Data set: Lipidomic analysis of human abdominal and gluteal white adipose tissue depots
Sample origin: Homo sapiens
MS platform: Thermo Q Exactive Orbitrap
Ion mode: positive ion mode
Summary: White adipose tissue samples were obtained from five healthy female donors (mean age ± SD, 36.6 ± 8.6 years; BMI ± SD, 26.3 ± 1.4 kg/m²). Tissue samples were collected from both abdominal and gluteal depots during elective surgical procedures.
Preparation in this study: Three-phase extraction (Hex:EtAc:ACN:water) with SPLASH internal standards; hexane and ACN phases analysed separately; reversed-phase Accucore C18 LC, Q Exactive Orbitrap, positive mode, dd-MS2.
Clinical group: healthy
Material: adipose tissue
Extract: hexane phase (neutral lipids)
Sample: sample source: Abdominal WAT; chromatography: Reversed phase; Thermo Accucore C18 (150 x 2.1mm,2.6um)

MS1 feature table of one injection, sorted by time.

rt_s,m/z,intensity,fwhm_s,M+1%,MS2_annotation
46,388.254,4.1e6,8,-,
46,432.281,2.6e6,8,-,
46,476.307,1.6e6,8,-,
49,300.202,9.7e6,8,-,C12H26O7 [M+NH4]+
49,283.175,9.4e6,8,-,
49,344.228,7.6e6,8,-,C14H30O8 [M+NH4]+
49,257.163,7.3e6,8,-,
49,327.202,1.8e6,11,-,C14H30O8 [M+H]+
49,261.112,1.6e6,13,-,
51,318.153,1.1e7,8,-,
51,267.144,4.2e6,8,-,C11H23O7+
51,328.197,3.0e6,8,-,C13H30NO8+
51,314.218,3.0e6,8,-,
51,358.244,2.2e6,8,-,
51,262.238,1.9e6,13,-,
51,284.171,1.8e6,11,-,
51,324.254,1.6e6,8,-,
54,251.186,4.3e6,11,12,
59,290.269,3.0e6,14,17,C16H36NO3+
62,274.274,1.1e8,11,-,
62,508.385,4.5e6,11,29,
62,552.412,4.1e6,14,34,
62,596.438,3.8e6,14,39,
62,464.359,3.2e6,11,29,
62,640.464,3.2e6,14,-,
62,272.259,2.9e6,11,18,
62,406.281,2.7e6,13,23,
62,420.333,2.1e6,11,24,
62,300.290,1.7e6,11,20,C18H38NO2+
83,320.207,5.2e6,8,-,C15H30NO6+
89,294.207,7.2e7,11,19,C17H28NO3+
89,322.238,3.5e7,11,21,
89,277.180,8.5e6,11,17,
89,315.136,3.2e6,11,17,
89,308.222,2.6e6,11,21,
89,299.162,2.3e6,11,18,
94,267.196,2.8e6,11,18,C16H27O3+
97,313.144,2.0e6,11,21,
97,358.202,1.9e6,11,23,
97,335.126,1.9e6,11,19,
110,301.141,5.9e6,11,18,
110,279.160,3.4e6,11,17,C16H23O4+
113,399.251,5.3e6,11,20,C18H40O7P+
139,546.401,1.7e6,16,33,C29H56NO8+
142,502.375,3.6e6,16,30,C27H52NO7+
145,458.348,4.3e6,16,27,
150,414.322,3.6e6,16,25,
152,370.296,2.2e6,16,24,C21H40NO4+
155,343.204,4.4e6,11,20,C18H32O4P+
200,714.470,1.1e7,11,44,
200,719.425,4.2e6,11,47,
200,735.399,3.5e6,11,42,
200,742.501,2.3e6,11,48,
203,674.463,7.5e6,13,44,
206,679.419,2.3e6,13,42,
206,695.393,1.7e6,13,43,
211,315.253,2.6e6,11,20,Dibutyl sebacate; C18H34O4 [M+H]+
233,404.301,7.5e6,11,24,C21H42NO6+
233,409.257,4.0e6,11,24,
233,432.333,3.3e6,11,24,
254,406.281,2.0e6,337,22,C20H40NO7+
265,383.205,4.2e6,515,-,
310,448.322,2.5e6,11,34,
310,468.442,1.9e6,13,32,
313,593.443,2.3e6,72,64,
316,571.430,2.2e6,72,26,
318,527.404,1.7e6,67,23,
318,659.482,1.6e6,75,36,
321,284.295,2.8e6,13,18,
321,549.417,2.2e6,67,60,
324,615.456,2.2e6,70,73,
324,637.469,2.0e6,75,71,
326,950.636,3.2e6,8,62,
326,955.591,1.6e6,8,70,
332,391.285,4.3e7,19,26,
332,413.267,2.9e7,19,27,
332,436.343,1.8e7,21,28,C26H46NO4+
332,429.241,5.1e6,27,28,
332,279.159,1.9e6,24,18,C16H23O4+
343,371.316,4.6e7,11,24,Di(2-ethylhexyl) adipate; C22H42O4 [M+H]+
343,393.298,3.4e7,11,23,
343,416.374,1.7e7,11,25,C24H50NO4+
343,388.343,7.1e6,11,24,C22H46NO4+
343,409.272,3.6e6,11,25,
345,550.390,1.6e6,8,41,
353,368.426,4.4e6,67,27,
359,934.641,2.6e7,8,63,
359,955.570,8.8e6,8,63,
359,939.596,8.0e6,8,63,
359,962.672,4.5e6,8,64,
377,441.298,2.7e6,53,30,
380,419.316,3.3e6,51,28,C26H43O4+
388,503.329,1.3e7,11,32,
388,548.387,4.9e6,11,35,
388,520.356,4.1e6,11,33,
388,525.311,1.7e6,8,-,
401,312.327,1.6e6,19,21,
407,433.332,2.7e6,32,30,
409,455.314,2.0e6,32,32,
412,488.396,7.2e6,35,29,C27H54NO6+
412,493.351,4.2e6,35,31,
412,516.427,3.0e6,40,32,C29H54O6 [M+NH4]+
425,647.423,1.7e6,11,43,
436,492.405,1.1e7,37,34,C30H54NO4+
438,469.330,2.3e7,37,31,
441,485.304,5.0e6,27,32,
449,469.365,3.0e6,13,36,
449,429.373,2.8e6,13,33,C29H49O2+
457,447.348,2.6e7,40,30,
457,461.363,2.7e6,32,-,C29H49O4+
465,483.345,3.1e6,35,32,
484,516.427,9.9e6,24,31,C29H54O6 [M+NH4]+
484,521.382,6.2e6,22,30,C29H54O6 [M+Na]+
484,544.458,2.8e6,24,36,C31H58O6 [M+NH4]+
484,537.356,1.9e6,22,30,
489,429.373,3.3e6,16,31,C29H49O2+
503,531.409,1.9e6,21,33,
503,553.391,1.7e6,21,35,
505,950.803,2.6e6,13,62,
505,955.759,2.1e6,13,57,
519,1194.821,4.5e6,11,81,
535,429.374,2.1e6,16,33,C29H49O2+
558,544.458,9.0e6,21,36,C31H58O6 [M+NH4]+
558,549.414,6.0e6,16,33,C31H58O6 [M+Na]+
558,572.489,2.2e6,21,39,
558,565.387,1.6e6,19,35,
572,430.381,8.2e6,13,30,
572,452.363,4.8e6,13,31,
572,429.374,3.2e6,13,-,
585,385.347,2.4e6,13,32,
623,490.426,3.4e6,16,35,alpha-TOCHOPHERYL ACETATE; C31H52O3 [M+NH4]+
636,680.480,3.3e8,13,46,
636,685.435,6.3e7,19,46,
636,726.462,4.7e6,16,54,
636,572.489,2.2e6,19,40,TG 30:0; C33H62O6 [M+NH4]+
636,607.391,1.8e6,13,31,
636,663.409,1.8e6,16,52,
639,663.454,4.3e8,13,46,Tris(2;4-di-tert-butylphenyl)phosphate; C42H63O4P [M+H]+
639,708.511,5.2e7,19,52,
639,723.510,1.8e7,13,47,
639,694.495,8.9e6,19,51,
639,764.574,4.0e6,13,58,
639,722.529,2.1e6,16,-,
639,753.424,1.6e6,13,60,
641,701.409,1.0e7,21,46,
641,610.185,5.7e6,16,53,
666,537.396,1.8e7,13,34,
666,532.441,9.0e6,13,33,
666,560.472,3.1e6,13,35,
666,515.414,3.1e6,13,-,
666,553.370,2.4e6,13,33,
706,684.204,9.1e6,13,66,
706,537.536,8.3e6,16,37,
706,559.518,5.3e6,16,38,
722,679.432,1.1e7,13,46,
722,724.490,5.0e6,13,48,
722,589.481,3.8e6,13,40,C35H66O5 [M+Na]+
722,584.526,3.0e6,13,38,DG 32:1; C35H66O5 [M+NH4]+
722,717.388,2.8e6,13,46,
727,563.466,2.1e6,13,35,
733,636.557,8.1e6,11,42,DG 36:3; C39H70O5 [M+NH4]+
733,641.512,5.1e6,11,42,
738,610.542,1.2e7,11,41,
738,615.497,9.0e6,11,42,
738,631.470,1.6e6,11,38,
741,624.237,8.2e6,13,57,
741,383.204,3.5e6,387,20,
775,576.536,3.1e6,16,43,
778,548.505,3.8e7,13,38,
778,569.434,1.2e7,16,38,
778,553.460,3.2e6,16,38,
778,475.416,2.6e6,13,35,
781,758.223,6.8e6,13,74,
802,565.568,1.4e7,13,41,
802,643.528,8.1e6,13,41,
802,587.549,7.0e6,11,39,
802,610.625,1.7e6,13,43,
805,638.572,1.0e7,13,45,DG 36:2; C39H72O5 [M+NH4]+
807,628.552,2.3e6,32,42,TG 34:0; C37H70O6 [M+NH4]+
807,662.572,2.0e6,11,47,C41H76NO5+
810,617.512,2.4e7,11,41,C37H70NaO5+
810,612.557,1.9e7,11,40,DG 34:1; C37H70O5 [M+NH4]+
810,633.486,3.4e6,11,43,
810,661.520,1.6e6,11,43,
816,698.256,1.4e7,14,67,
818,591.497,2.9e6,14,37,
829,391.285,5.4e6,453,-,
837,654.568,5.2e6,24,43,TG 36:1; C39H72O6 [M+NH4]+
837,659.523,3.1e6,16,44,
845,633.507,1.9e6,13,42,C37H70O6 [M+Na]+
845,711.554,1.8e6,21,46,C43H76NaO6+
848,628.552,3.9e6,13,41,TG 34:0; C37H70O6 [M+NH4]+
848,706.599,3.0e6,21,47,TG 40:3; C43H76O6 [M+NH4]+
848,832.241,2.9e6,13,85,
853,647.460,1.6e8,13,46,
853,680.582,9.2e6,11,48,C41H78NO6+
853,685.538,4.0e6,13,46,
885,772.275,1.1e7,13,76,
891,656.583,5.8e6,19,43,TG 36:0; C39H74O6 [M+NH4]+
891,661.539,3.5e6,19,44,C39H74NaO6+
896,593.599,4.8e6,13,42,
896,615.581,2.4e6,16,42,
896,645.544,2.4e6,13,43,
896,640.589,2.3e6,13,42,DG 36:1; C39H74O5 [M+NH4]+
896,632.635,1.9e6,11,47,C42H82NO2+
915,734.630,5.3e6,24,50,TG 42:3; C45H80O6 [M+NH4]+
915,739.585,3.5e6,24,47,
918,708.614,1.4e7,32,50,TG 40:2; C43H78O6 [M+NH4]+
918,713.570,8.2e6,32,45,C43H78O6 [M+Na]+
918,760.646,2.0e6,37,50,TG 44:4; C47H82O6 [M+NH4]+
918,729.545,1.8e6,32,46,
920,606.619,3.5e6,13,46,C40H80NO2+
923,682.599,2.4e7,11,45,C41H76O6 [M+NH4]+
923,687.554,1.4e7,11,46,C41H76O6 [M+Na]+
923,703.528,2.7e6,11,48,
926,786.662,2.1e6,21,54,TG 46:5; C49H84O6 [M+NH4]+
934,656.584,3.3e6,13,45,TG 36:0; C39H74O6 [M+NH4]+
934,661.539,1.9e6,13,44,
947,413.267,4.1e6,202,-,
950,846.294,6.5e6,13,85,
966,715.585,1.8e7,35,47,C43H80O6 [M+Na]+
966,731.559,3.4e6,35,49,
968,710.630,3.6e7,35,48,TG 40:1; C43H80O6 [M+NH4]+
971,684.614,3.1e7,16,45,TG 38:0; C41H78O6 [M+NH4]+
971,689.569,1.3e7,19,45,C41H78NaO6+
971,862.749,5.7e6,19,58,
971,867.705,4.3e6,21,59,
971,705.544,2.4e6,19,43,
974,736.645,4.8e7,24,51,
974,741.600,2.1e7,24,50,
974,757.575,4.1e6,24,51,
974,919.736,3.3e6,16,60,
974,765.677,2.3e6,35,22,
974,906.775,1.6e6,24,61,
976,914.781,4.2e6,16,66,
976,836.734,3.8e6,19,59,
976,841.689,2.9e6,16,58,
982,888.765,8.1e6,27,63,C55H102NO7+
982,893.720,5.9e6,30,65,C55H98NaO7+
990,788.676,2.1e7,25,54,TG 46:4; C49H86O6 [M+NH4]+
990,793.632,9.6e6,22,56,C49H86NaO6+
990,809.606,2.1e6,19,54,
995,762.661,3.8e7,16,52,TG 44:3; C47H84O6 [M+NH4]+
995,767.616,1.6e7,16,52,C47H84NaO6+
995,783.591,3.2e6,16,53,
995,634.650,2.6e6,14,47,C42H84NO2+
998,814.692,1.9e7,16,54,TG 48:5; C51H88O6 [M+NH4]+
998,819.647,8.3e6,16,54,C51H88NaO6+
998,835.622,2.0e6,19,48,
1004,920.312,4.9e6,14,-,
1004,921.312,4.6e6,14,84,
1004,812.677,2.8e6,14,62,C51H86O6 [M+NH4]+
1006,724.646,6.3e6,22,50,TG 41:1; C44H82O6 [M+NH4]+
1006,729.601,3.2e6,24,47,
1009,698.630,4.4e6,19,48,C42H84NO6+
1009,703.585,2.3e6,19,47,C42H80NaO6+
1012,781.632,1.6e6,35,55,
1014,750.661,5.9e6,30,52,TG 43:2; C46H84O6 [M+NH4]+
1014,755.617,3.1e6,27,53,C46H84O6 [M+Na]+
1023,869.720,4.1e6,37,58,C53H98NaO7+
1023,699.597,4.1e6,13,47,
1023,721.578,2.8e6,11,49,
1023,897.695,2.7e6,16,64,
1025,845.663,3.2e6,30,57,
1025,871.679,1.6e6,30,66,
1028,840.708,6.4e6,40,58,TG 50:6; C53H90O6 [M+NH4]+
1031,921.751,7.8e6,16,61,
1031,776.676,3.9e6,46,58,TG 45:3; C48H86O6 [M+NH4]+
1031,838.749,3.4e6,27,55,
1031,843.704,2.1e6,16,61,
1033,916.796,1.1e7,21,65,
1033,802.692,2.5e6,35,63,TG 47:4; C50H88O6 [M+NH4]+
1036,743.616,3.9e7,16,51,
1036,895.736,1.6e7,19,61,
1036,759.590,7.2e6,16,46,
1039,738.661,2.5e8,19,51,TG 42:1; C45H84O6 [M+NH4]+
1039,890.781,3.7e7,16,62,C55H104NO7+
1039,911.710,2.0e6,13,61,
1039,521.457,1.5e6,16,28,C33H61O4+
1041,790.692,2.0e8,18,54,TG 46:3; C49H88O6 [M+NH4]+
1041,795.647,2.9e7,18,49,C49H88O6 [M+Na]+
1041,811.623,5.5e6,21,53,
1041,493.426,1.6e6,16,43,
1044,495.441,1.6e6,13,37,
1047,712.646,1.5e8,16,49,TG 40:0; C43H82O6 [M+NH4]+
1047,717.601,1.6e7,18,49,C43H82O6 [M+Na]+
1047,864.765,9.0e6,26,66,
1047,866.723,5.9e6,56,64,TG 52:7; C55H92O6 [M+NH4]+
1047,733.575,2.8e6,16,45,
1047,467.410,2.7e6,16,32,C29H55O4+
1047,439.379,2.0e6,21,29,C27H51O4+
1047,834.718,1.7e6,26,50,
1047,764.750,1.7e6,21,56,
1049,764.677,3.0e8,21,52,
1049,816.708,1.9e8,26,56,
1049,769.631,3.2e7,34,51,
1049,785.607,5.6e6,34,53,
1049,800.676,1.8e6,11,63,C50H90NO6+
1052,918.754,5.4e6,32,67,C59H100NO6+
1054,995.331,3.4e6,11,90,
1054,994.330,3.2e6,11,-,
1054,904.795,1.8e6,29,61,
1057,821.663,2.4e7,26,58,
1057,880.717,1.9e7,11,66,
1057,837.638,5.2e6,26,56,
1057,885.672,2.8e6,11,64,
1065,868.739,6.3e7,45,61,
1065,863.653,4.4e6,21,54,
1068,842.723,1.2e8,21,60,TG 50:5; C53H92O6 [M+NH4]+
1068,847.679,1.9e7,24,57,C53H92O6 [M+Na]+
1070,894.755,1.1e8,19,64,
1070,840.708,1.3e7,13,63,TG 50:6; C53H90O6 [M+NH4]+
1070,892.739,7.4e6,16,70,TG 54:8; C57H94O6 [M+NH4]+
1070,845.664,2.5e6,16,56,
1073,752.677,4.3e7,19,52,TG 43:1; C46H86O6 [M+NH4]+
1073,899.710,1.8e7,27,63,
1073,944.770,3.7e6,21,73,C61H98O6 [M+NH4]+
1076,804.708,2.9e7,21,54,TG 47:3; C50H90O6 [M+NH4]+
1076,757.632,8.9e6,16,52,
1076,915.684,4.2e6,24,61,
1078,809.664,6.2e6,24,54,
1081,778.693,3.9e7,29,54,TG 45:2; C48H88O6 [M+NH4]+
1081,726.662,2.6e7,16,48,TG 41:0; C44H84O6 [M+NH4]+
1081,918.812,9.5e6,48,66,
1081,783.648,8.7e6,24,53,C48H88O6 [M+Na]+
1081,731.617,6.0e6,16,47,
1081,923.770,4.8e6,35,61,
1081,799.623,1.7e6,19,58,
1086,873.694,1.3e7,40,62,
1086,897.756,8.6e6,32,57,
1086,889.669,2.8e6,37,61,
1086,861.695,1.8e6,24,61,
1089,892.796,1.5e7,26,62,C55H106NO7+
1089,835.679,3.4e6,24,57,C52H92O6 [M+Na]+
1092,830.723,1.6e7,32,58,TG 49:4; C52H92O6 [M+NH4]+
1092,925.725,3.1e6,24,65,
1092,919.758,3.1e6,16,-,
1097,797.663,4.1e7,13,56,
1097,882.754,7.8e6,16,62,TG 53:6; C56H96O6 [M+NH4]+
1097,813.637,6.8e6,13,59,
1097,946.785,6.3e6,21,-,
1097,866.779,4.5e6,19,53,
1097,1068.349,1.6e6,13,93,
1097,862.748,1.6e6,32,57,
1100,856.739,1.9e7,16,62,TG 51:5; C54H94O6 [M+NH4]+
1100,793.634,2.0e6,8,-,
1100,932.828,1.7e6,11,48,
1105,839.653,5.9e6,26,56,
1105,549.489,4.1e6,13,34,
1105,787.623,4.0e6,16,53,C47H88KO6+
1105,836.732,3.0e6,18,74,
1105,891.667,2.5e6,18,-,
1105,601.521,2.0e6,13,33,C39H69O4+
1105,801.695,1.8e6,13,-,
1108,818.724,1.0e9,18,57,
1108,766.693,7.9e8,16,52,TG 44:1; C47H88O6 [M+NH4]+
1108,823.678,3.8e7,26,57,
1108,771.648,3.1e7,16,52,C47H88O6 [M+Na]+
1108,521.457,5.3e6,18,35,C33H61O4+
1108,493.425,4.7e6,21,32,C31H57O4+
1108,906.809,2.7e6,13,50,C56H108NO7+
1110,577.519,2.0e6,16,45,C37H69O4+
1113,792.770,3.3e6,29,58,
1113,519.441,2.9e6,24,38,
1113,547.472,2.9e6,24,40,C35H63O4+
1115,792.708,8.2e8,29,54,TG 46:2; C49H90O6 [M+NH4]+
1115,844.739,6.2e8,31,59,TG 50:4; C53H94O6 [M+NH4]+
1115,740.677,3.3e8,13,51,
1115,495.442,6.3e6,16,36,
1115,467.410,4.1e6,24,36,C29H55O4+
1115,523.473,3.5e6,13,36,
1115,575.505,2.3e6,16,35,C37H67O4+
1118,745.632,1.3e7,16,49,
1123,844.807,2.8e6,31,59,
1126,896.770,6.9e8,18,63,TG 54:6; C57H98O6 [M+NH4]+
1126,901.725,3.0e7,18,59,C57H98O6 [M+Na]+
1126,849.694,2.7e7,37,56,C53H94NaO6+
1126,917.702,5.1e6,18,62,
1126,865.667,4.3e6,29,63,C53H94KO6+
1126,969.716,2.4e6,13,58,
1128,946.786,2.0e7,18,72,
1131,888.766,2.9e6,21,50,C55H98O7 [M+NH4]+
1134,870.826,3.3e6,18,-,
1134,909.772,2.5e6,50,-,
1136,870.755,7.2e8,18,61,TG 52:5; C55H96O6 [M+NH4]+
1136,875.710,3.5e7,18,60,C55H96O6 [M+Na]+
1136,868.740,3.1e7,13,60,TG 52:6; C55H94O6 [M+NH4]+
1136,891.685,6.4e6,18,62,
1136,752.674,2.1e6,18,46,TG 43:1; C46H86O6 [M+NH4]+
1139,920.770,7.1e7,16,65,
1139,925.724,3.6e6,13,67,
1139,972.799,2.0e6,21,63,TG 60:10; C63H102O6 [M+NH4]+
1139,873.693,1.7e6,10,64,C55H94NaO6+
1141,832.740,1.6e8,21,60,TG 49:3; C52H94O6 [M+NH4]+
1141,780.709,1.5e8,16,55,TG 45:1; C48H90O6 [M+NH4]+
1141,785.663,1.0e7,16,55,C48H90NaO6+
1144,837.695,1.0e7,18,64,
1144,912.763,1.8e6,13,64,
1144,853.668,1.6e6,18,56,
1147,884.770,5.7e7,24,64,
